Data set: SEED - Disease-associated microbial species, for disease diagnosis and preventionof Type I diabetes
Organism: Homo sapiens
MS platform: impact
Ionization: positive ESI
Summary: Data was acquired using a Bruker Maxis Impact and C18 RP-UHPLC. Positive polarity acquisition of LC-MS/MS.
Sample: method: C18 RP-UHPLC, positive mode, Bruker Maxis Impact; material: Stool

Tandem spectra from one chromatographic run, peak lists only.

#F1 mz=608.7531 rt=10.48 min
608.7514 = 1.00; 563.3856 = 0.07; 505.3413 = 0.08; 496.3363 = 0.03; 467.3166 = 0.04; 447.3001 = 0.10; 438.2964 = 0.05; 409.2747 = 0.03; 389.2579 = 0.06; 380.2509 = 0.04; 331.2134 = 0.02; 313.2039 = 0.03; 117.0929 = 0.04

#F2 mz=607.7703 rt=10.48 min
563.3868 = 0.83; 525.3630 = 0.35; 506.3466 = 0.30; 505.3425 = 0.98; 496.3388 = 0.46; 467.8167 = 0.30; 467.3133 = 0.33; 447.2997 = 1.00; 438.2952 = 0.59; 409.2734 = 0.47; 389.2561 = 0.86; 380.2512 = 0.46; 331.2135 = 0.44; 313.2057 = 0.36; 175.1357 = 0.30; 117.0910 = 0.41

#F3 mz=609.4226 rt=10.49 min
609.4224 = 1.00; 447.2987 = 0.01

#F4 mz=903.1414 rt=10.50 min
903.1407 = 1.00; 901.6323 = 0.03; 679.4697 = 0.01; 621.4277 = 0.01

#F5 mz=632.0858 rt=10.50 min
629.4380 = 0.03; 629.1091 = 0.04; 628.7720 = 0.04; 610.7604 = 0.08; 610.4260 = 0.25; 610.0919 = 0.61; 609.7579 = 1.00; 609.4224 = 0.91; 609.0822 = 0.03; 608.7519 = 0.04; 226.9543 = 0.11; 158.9654 = 0.04

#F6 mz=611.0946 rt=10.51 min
609.4221 = 1.00; 609.0848 = 0.03; 608.7493 = 0.03

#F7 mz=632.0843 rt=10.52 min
629.4423 = 0.04; 629.1067 = 0.10; 628.7725 = 0.08; 610.7603 = 0.10; 610.4249 = 0.27; 610.0917 = 0.59; 609.7577 = 1.00; 609.4221 = 0.92; 609.0889 = 0.03; 608.7557 = 0.02; 226.9541 = 0.10; 158.9656 = 0.04

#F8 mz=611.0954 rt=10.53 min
609.4225 = 1.00; 609.0866 = 0.02; 608.7505 = 0.02

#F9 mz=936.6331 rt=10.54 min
905.1509 = 0.02; 904.6473 = 0.07; 904.1453 = 0.24; 903.6439 = 0.59; 903.1416 = 1.00; 902.6396 = 0.95; 226.9529 = 0.02

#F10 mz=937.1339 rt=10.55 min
904.6420 = 0.08; 904.1458 = 0.23; 903.6431 = 0.41; 903.1413 = 0.88; 902.6396 = 1.00

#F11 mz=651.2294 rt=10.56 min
648.4615 = 0.02; 629.7770 = 0.03; 629.4360 = 0.03; 629.1027 = 0.06; 628.7717 = 0.08; 610.4286 = 0.04; 610.0936 = 0.09; 609.7559 = 0.14; 609.4220 = 0.14; 339.1152 = 0.03; 338.1132 = 0.22; 337.1091 = 1.00; 226.9550 = 0.05; 158.9659 = 0.03

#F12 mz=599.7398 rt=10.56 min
599.7411 = 0.72; 563.3846 = 0.47; 525.8604 = 0.27; 525.3555 = 0.25; 505.3412 = 0.45; 496.8365 = 0.21; 496.3371 = 0.37; 467.8185 = 0.33; 467.3169 = 0.61; 448.2992 = 0.21; 447.3000 = 1.00; 438.7980 = 0.48; 438.2943 = 0.97; 409.7780 = 0.34; 409.2729 = 1.00; 389.2569 = 0.73; 380.7549 = 0.33; 380.2512 = 0.75; 371.2471 = 0.35; 351.7325 = 0.22; 351.2309 = 0.37; 331.2129 = 0.35; 313.2045 = 0.26; 226.9545 = 0.35; 186.1276 = 0.30; 175.1345 = 0.24; 158.9656 = 0.29; 117.0920 = 0.37

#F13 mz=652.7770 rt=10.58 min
652.7782 = 0.24; 629.7754 = 0.03; 629.4406 = 0.11; 629.1055 = 0.17; 628.7712 = 0.22; 628.4348 = 0.04; 628.1020 = 0.04; 610.4332 = 0.02; 610.0922 = 0.05; 609.7606 = 0.10; 609.4244 = 0.10; 338.1129 = 0.18; 337.1098 = 1.00; 243.9470 = 0.02; 226.9550 = 0.05; 158.9668 = 0.03

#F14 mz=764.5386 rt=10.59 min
764.5397 = 1.00; 762.5184 = 0.02; 762.2737 = 0.01; 750.7739 = 0.01; 746.5378 = 0.01; 746.1953 = 0.08; 745.8615 = 0.19; 745.5266 = 0.40; 745.3080 = 0.02; 745.1923 = 0.57; 745.0613 = 0.02; 744.8563 = 0.48; 728.0234 = 0.03; 727.9715 = 0.02; 727.5187 = 0.05; 467.3148 = 0.02; 362.9326 = 0.02; 354.8979 = 0.02; 352.9014 = 0.01; 233.1773 = 0.01; 226.9528 = 0.10; 218.9192 = 0.02; 216.9255 = 0.05; 158.9652 = 0.02; 90.9775 = 0.02

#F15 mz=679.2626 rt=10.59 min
677.4647 = 0.07; 677.1205 = 0.03; 676.7915 = 0.03; 653.7778 = 0.03; 653.4438 = 0.07; 653.1094 = 0.05; 652.7732 = 0.02; 610.0889 = 0.03; 609.7616 = 0.05; 609.4235 = 0.03; 367.1489 = 0.03; 366.1452 = 0.25; 365.1405 = 1.00; 338.1126 = 0.12; 337.1091 = 0.41; 226.9540 = 0.06; 158.9662 = 0.05

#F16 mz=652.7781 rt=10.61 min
652.7769 = 0.26; 629.7713 = 0.11; 629.4387 = 0.21; 629.1053 = 0.42; 628.7698 = 0.50; 628.4324 = 0.08; 628.0957 = 0.11; 610.0886 = 0.03; 609.7567 = 0.06; 609.4236 = 0.04; 339.1125 = 0.04; 338.1121 = 0.14; 337.1093 = 1.00; 226.9528 = 0.06; 158.9668 = 0.03

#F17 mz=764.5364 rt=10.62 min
764.5385 = 1.00; 762.5383 = 0.02; 762.2693 = 0.01; 762.0231 = 0.01; 761.7851 = 0.01; 746.8566 = 0.01; 746.5285 = 0.01; 746.1962 = 0.03; 745.8593 = 0.10; 745.5276 = 0.19; 745.1912 = 0.33; 744.8539 = 0.29; 744.7555 = 0.01; 728.5168 = 0.01; 728.0227 = 0.02; 727.5272 = 0.01; 679.4687 = 0.01; 525.3608 = 0.01; 467.3205 = 0.02; 438.2905 = 0.02; 409.7803 = 0.01; 409.2736 = 0.02; 389.2526 = 0.01; 352.8997 = 0.02; 226.9536 = 0.09; 218.9221 = 0.01; 216.9249 = 0.04; 158.9655 = 0.02

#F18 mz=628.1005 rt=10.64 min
628.0983 = 1.00; 621.4249 = 0.03; 610.4275 = 0.02; 610.0956 = 0.05; 609.7585 = 0.11; 609.4218 = 0.10; 563.3823 = 0.03; 505.3398 = 0.03; 496.3345 = 0.02; 467.3209 = 0.02; 448.3037 = 0.01; 447.2974 = 0.03; 438.2931 = 0.03; 409.7740 = 0.02; 409.2734 = 0.03; 389.2563 = 0.03; 380.2526 = 0.02; 226.9532 = 0.05; 218.9217 = 0.02; 216.9246 = 0.03; 158.9646 = 0.03

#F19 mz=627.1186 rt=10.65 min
624.0392 = 0.64; 622.4321 = 0.24; 621.4263 = 0.39; 609.7623 = 0.54; 609.4216 = 1.00; 563.3867 = 0.51; 505.3401 = 0.46; 496.8374 = 0.31; 496.3325 = 0.27; 467.3134 = 0.39; 447.2991 = 0.72; 409.2749 = 0.52; 389.2579 = 0.65; 380.2529 = 0.32; 371.2472 = 0.25; 351.2301 = 0.48; 331.2140 = 0.24; 313.2037 = 0.40; 226.9535 = 0.97; 216.9257 = 0.58; 158.9646 = 0.36

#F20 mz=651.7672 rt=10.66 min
630.4420 = 0.03; 630.1072 = 0.11; 629.7734 = 0.30; 629.4393 = 0.65; 629.1042 = 0.99; 628.7699 = 1.00; 628.4331 = 0.10; 628.0994 = 0.11; 338.1121 = 0.15; 337.1092 = 0.75; 226.9539 = 0.03; 158.9650 = 0.02

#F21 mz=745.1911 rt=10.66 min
745.1908 = 1.00; 743.5034 = 0.01; 741.4971 = 0.01; 737.5081 = 0.01; 629.0947 = 0.01; 628.7712 = 0.01; 583.4139 = 0.01; 554.3773 = 0.01; 525.8614 = 0.01; 525.3556 = 0.01; 505.3446 = 0.01; 496.3375 = 0.01; 467.8156 = 0.01; 467.3162 = 0.01; 447.3055 = 0.01; 438.2959 = 0.01; 409.2727 = 0.01; 389.2526 = 0.01; 380.2523 = 0.01; 351.7313 = 0.01; 351.2292 = 0.01; 265.9649 = 0.02; 226.9537 = 0.04; 158.9664 = 0.01

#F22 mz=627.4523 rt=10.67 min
622.4335 = 0.37; 621.4265 = 0.88; 609.7512 = 0.49; 609.4197 = 0.50; 563.3851 = 0.86; 505.3400 = 0.78; 496.3376 = 0.38; 467.3192 = 0.48; 447.2979 = 1.00; 438.2946 = 0.59; 409.2722 = 0.54; 389.2545 = 0.97; 380.2508 = 0.54; 226.9541 = 0.59; 216.9249 = 0.52; 158.9671 = 0.45; 117.0928 = 0.32

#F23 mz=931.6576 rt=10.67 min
931.6603 = 1.00; 903.1439 = 0.01; 902.6281 = 0.01; 853.6024 = 0.01; 737.5198 = 0.01; 679.4723 = 0.01; 621.4268 = 0.01; 563.3773 = 0.01; 505.3344 = 0.01; 447.2987 = 0.01; 389.2599 = 0.01; 226.9536 = 0.01; 175.1352 = 0.01

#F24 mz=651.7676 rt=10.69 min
630.4425 = 0.03; 630.1099 = 0.11; 629.7726 = 0.32; 629.4391 = 0.62; 629.1042 = 1.00; 628.7707 = 0.95; 628.4329 = 0.06; 628.0981 = 0.07; 338.1122 = 0.09; 337.1084 = 0.36; 226.9543 = 0.02

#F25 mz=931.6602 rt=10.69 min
931.6599 = 1.00; 795.5545 = 0.01; 737.5115 = 0.01; 679.4661 = 0.01; 621.4211 = 0.01; 563.3827 = 0.01; 505.3389 = 0.01; 447.3040 = 0.01; 186.1271 = 0.01

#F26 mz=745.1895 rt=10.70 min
745.1912 = 1.00; 743.4996 = 0.01; 743.1628 = 0.01; 742.5172 = 0.01; 741.5176 = 0.01; 737.5071 = 0.01; 710.5065 = 0.01; 679.4779 = 0.01; 629.4424 = 0.01; 629.1101 = 0.01; 628.7714 = 0.03; 621.4279 = 0.01; 525.8535 = 0.01; 496.8395 = 0.01; 496.3403 = 0.01; 467.3142 = 0.01; 438.2979 = 0.01; 409.2711 = 0.01; 265.9643 = 0.03; 226.9539 = 0.04; 197.9799 = 0.01; 158.9662 = 0.01; 129.9900 = 0.01; 115.0763 = 0.01; 90.9776 = 0.01

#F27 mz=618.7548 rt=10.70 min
618.7553 = 1.00; 603.4158 = 0.11; 563.3890 = 0.10; 558.0202 = 0.11; 554.3807 = 0.09; 540.0114 = 0.30; 525.3550 = 0.17; 505.3369 = 0.16; 496.8368 = 0.09; 496.3362 = 0.19; 487.3289 = 0.09; 477.9936 = 0.09; 467.8158 = 0.13; 467.3145 = 0.32; 447.2982 = 0.37; 438.7987 = 0.14; 438.2937 = 0.45; 409.7767 = 0.17; 409.2726 = 0.28; 389.2560 = 0.35; 380.7511 = 0.15; 380.2513 = 0.32; 351.2307 = 0.22; 342.2239 = 0.13; 331.2133 = 0.12; 313.2021 = 0.10; 175.1355 = 0.11; 117.0922 = 0.18

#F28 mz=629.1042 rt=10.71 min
629.4383 = 0.65; 629.1039 = 1.00; 628.7693 = 0.93; 628.4313 = 0.04; 628.0981 = 0.04

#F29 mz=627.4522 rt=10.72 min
622.4306 = 0.35; 621.4269 = 1.00; 563.3867 = 0.78; 525.3581 = 0.33; 506.3441 = 0.38; 505.3421 = 0.96; 496.8365 = 0.35; 496.3380 = 0.48; 467.3159 = 0.81; 447.2989 = 0.95; 438.2906 = 0.78; 409.2731 = 0.69; 389.2568 = 0.78; 380.2511 = 0.51; 371.2463 = 0.39; 351.2300 = 0.48; 331.2150 = 0.54; 226.9548 = 0.41; 117.0916 = 0.48

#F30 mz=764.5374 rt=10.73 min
764.5392 = 1.00; 746.1980 = 0.01; 745.8577 = 0.02; 745.5246 = 0.03; 745.1934 = 0.05; 744.8546 = 0.03; 737.5093 = 0.01; 629.4308 = 0.01; 629.1046 = 0.01; 628.7701 = 0.01; 612.4221 = 0.01; 583.4022 = 0.01; 554.3763 = 0.01; 525.3502 = 0.01; 505.3377 = 0.01; 496.8408 = 0.01; 496.3352 = 0.01; 467.3198 = 0.01; 438.2996 = 0.01; 380.2497 = 0.01; 265.9656 = 0.01; 226.9537 = 0.04; 216.9245 = 0.01
